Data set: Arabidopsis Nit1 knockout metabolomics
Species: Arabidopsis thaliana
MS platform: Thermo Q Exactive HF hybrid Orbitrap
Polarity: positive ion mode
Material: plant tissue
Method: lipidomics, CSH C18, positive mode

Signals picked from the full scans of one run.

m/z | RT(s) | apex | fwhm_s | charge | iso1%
757.4660 | 188 | 4.5e5 | 2 | - | -
489.2805 | 188 | 1.7e6 | 3 | - | -
479.2517 | 188 | 1.4e6 | 4 | 1 | 34
624.4115 | 188 | 1.0e6 | 8 | - | -
276.1991 | 188 | 3.4e5 | 10 | - | -
1071.5694 | 189 | 2.1e6 | 2 | 3 | 166
567.4206 | 189 | 1.9e6 | 2 | 1 | 36
812.5044 | 189 | 1.1e6 | 2 | - | -
1099.6712 | 189 | 1.0e6 | 2 | 1 | 49
811.4973 | 189 | 1.0e6 | 2 | - | -
1094.7147 | 189 | 9.7e5 | 2 | - | -
1077.2442 | 189 | 7.3e5 | 1 | 3 | 161
770.5333 | 189 | 6.2e5 | 3 | 1 | 40
788.5437 | 189 | 6.1e5 | 3 | 1 | 45
483.2638 | 189 | 5.2e5 | 3 | - | -
754.4661 | 189 | 3.8e5 | 2 | - | -
422.2825 | 189 | 4.3e5 | 3 | - | -
708.5185 | 189 | 3.9e5 | 2 | - | -
810.5285 | 189 | 3.5e5 | 3 | - | -
445.3695 | 190 | 3.7e6 | 2 | 1 | 32
783.4665 | 190 | 3.4e6 | 2 | 1 | 40
463.3788 | 190 | 3.0e6 | 2 | 1 | 29
607.2922 | 190 | 1.3e6 | 2 | 1 | 40
127.7019 | 190 | 1.0e6 | 2 | - | -
786.5289 | 190 | 9.5e5 | 3 | 1 | 40
778.5104 | 190 | 8.5e5 | 2 | 1 | 59
127.7390 | 190 | 7.9e5 | 2 | - | -
826.5611 | 190 | 6.4e5 | 2 | 1 | 45
265.2529 | 190 | 5.3e5 | 2 | - | -
490.2838 | 190 | 5.0e5 | 3 | - | -
140.0683 | 190 | 4.9e5 | 2 | - | -
427.3576 | 190 | 4.1e5 | 2 | - | -
127.6647 | 190 | 9.4e5 | 2 | - | -
1155.9998 | 190 | 8.0e5 | 2 | 3 | 181
127.6276 | 190 | 5.0e5 | 2 | - | -
480.4054 | 190 | 4.5e5 | 2 | - | -
748.5123 | 190 | 3.9e5 | 2 | - | -
826.5221 | 191 | 2.2e6 | 2 | - | -
650.4636 | 191 | 2.0e6 | 2 | 1 | 35
844.4980 | 191 | 8.5e5 | 2 | 1 | 42
